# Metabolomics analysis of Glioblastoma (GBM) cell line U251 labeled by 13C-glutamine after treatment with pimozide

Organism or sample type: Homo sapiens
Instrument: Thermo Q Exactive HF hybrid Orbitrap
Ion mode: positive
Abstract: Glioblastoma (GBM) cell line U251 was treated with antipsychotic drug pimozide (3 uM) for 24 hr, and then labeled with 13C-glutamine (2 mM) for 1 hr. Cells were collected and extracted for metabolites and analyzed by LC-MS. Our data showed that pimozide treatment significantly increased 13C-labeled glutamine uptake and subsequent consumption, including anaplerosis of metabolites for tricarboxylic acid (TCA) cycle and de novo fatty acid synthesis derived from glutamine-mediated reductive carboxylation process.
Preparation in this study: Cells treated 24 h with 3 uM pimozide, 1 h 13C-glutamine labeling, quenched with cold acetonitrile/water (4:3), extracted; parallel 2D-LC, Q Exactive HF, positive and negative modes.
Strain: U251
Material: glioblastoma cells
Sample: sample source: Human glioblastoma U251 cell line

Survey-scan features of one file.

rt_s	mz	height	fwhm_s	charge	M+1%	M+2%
1196	523.358	3.7e5	3	-	-	-
1196	284.331	2.3e5	15	-	-	-
1198	322.237	5.0e5	2	1	20	-
1198	221.117	3.2e5	2	1	12	-
1198	315.135	1.6e5	2	1	18	-
1198	360.361	2.6e5	5	1	27	-
1198	255.231	3.6e5	3	1	17	-
1198	482.360	1.9e5	3	1	28	-
1198	277.213	1.6e5	4	-	-	-
1199	200.201	6.4e5	3	1	15	-
1200	377.265	1.5e5	5	1	29	-
1204	221.153	8.1e5	3	1	15	-
1204	163.075	7.2e5	5	1	11	-
1204	247.226	1.6e5	3	-	-	-
1204	343.153	6.9e5	5	1	22	-
1204	269.208	2.6e5	3	1	16	-
1204	360.179	5.4e5	5	1	24	-
1205	308.279	6.1e5	3	-	-	-
1205	291.252	2.6e5	3	-	-	-
1205	399.249	8.2e5	2	1	21	4
1205	421.231	1.8e5	2	1	20	-
1205	322.294	6.0e5	4	1	21	-
1205	267.231	3.5e5	3	1	17	-
1205	305.268	2.9e5	3	1	18	-
1205	352.305	1.9e5	4	1	20	-
1206	91.054	2.7e5	1	-	-	-
1207	158.964	4.0e5	90	-	-	-
1207	294.938	2.8e5	81	-	-	-
1207	361.234	2.6e5	2	1	22	-
1208	214.216	1.1e6	2	1	14	-
1208	358.200	6.9e5	2	1	22	5
1208	91.054	6.8e5	2	-	-	-
1208	205.085	5.2e5	2	1	13	-
1208	400.305	3.6e5	2	1	25	-
1208	430.913	3.3e5	60	-	-	-
1208	444.331	2.8e5	2	1	28	-
1208	376.941	1.7e5	61	-	-	-
1208	362.925	4.4e5	69	-	-	-
1208	240.967	2.7e5	74	-	-	-
1208	184.889	1.5e5	97	-	-	-
1209	283.224	1.9e5	4	-	-	-
1209	261.242	1.7e5	4	-	-	-
1209	74.096	3.8e5	21	-	-	-
1213	389.111	1.7e5	3	1	33	-
1214	411.093	1.6e5	3	1	37	-
1214	322.237	1.6e5	2	1	17	-
1216	286.273	9.2e5	3	1	20	-
1216	314.304	1.5e5	3	1	25	-
1217	205.085	6.4e5	3	1	14	-
1219	74.096	4.0e5	3	-	-	-
1221	235.169	2.2e5	3	1	12	-
1223	310.183	1.5e5	2	1	29	-
1225	74.096	3.6e5	19	-	-	-
1225	242.284	2.5e5	22	-	-	-
1227	312.362	2.2e5	16	1	26	-
1227	355.245	2.8e5	2	1	19	-
1227	351.213	2.9e5	2	1	18	-
1227	350.289	2.7e5	2	-	-	-
1228	311.219	1.9e5	3	1	20	-
1230	74.060	2.0e5	3	-	-	-
1231	369.124	5.0e5	3	1	23	-
1231	386.151	2.4e5	3	1	25	-
1232	74.060	2.0e5	16	-	-	-
1233	283.224	1.6e5	5	-	-	-
1234	322.294	1.9e5	5	-	-	-
1235	113.096	1.8e5	2	-	-	-
1237	328.263	6.8e5	3	1	23	-
1238	228.232	7.8e5	5	1	15	-
1238	370.294	6.1e5	4	1	19	-
1238	414.321	2.1e5	4	1	25	-
1238	283.262	1.7e5	7	1	24	-
1241	524.371	2.7e5	5	1	29	-
1241	425.214	3.8e5	2	1	22	-
1241	403.231	1.9e5	2	1	22	-
1242	339.288	1.7e5	3	1	24	-
1243	74.096	3.3e5	15	-	-	-
1246	507.368	2.0e5	2	2	53	-
1247	485.355	2.8e5	3	2	53	-
1248	463.342	3.3e5	2	2	53	-
1250	441.328	3.6e5	2	2	54	-
1251	419.315	2.2e5	4	2	30	-
1254	628.192	1.9e5	10	-	-	-
1255	688.517	1.5e5	3	-	-	-
1257	644.492	2.6e5	2	1	39	9
1257	74.096	3.0e5	4	-	-	-
1257	363.171	5.3e5	2	1	23	-
1257	385.153	2.5e5	2	1	26	-
1257	380.198	1.6e5	2	1	17	-
1258	600.468	3.4e5	2	1	33	9
1259	463.130	5.0e5	2	1	43	28
1259	480.156	4.9e5	2	1	42	26
1259	485.112	3.0e5	3	1	43	30
1259	306.299	1.6e5	10	1	20	-
1259	556.440	4.4e5	2	1	30	7
1259	311.255	2.0e5	10	-	-	-
1259	74.096	3.2e5	1	-	-	-
1259	74.060	2.1e5	18	-	-	-
1260	512.415	4.8e5	3	1	28	-
1261	468.388	6.3e5	2	1	27	5
1261	292.284	8.6e5	2	1	18	2
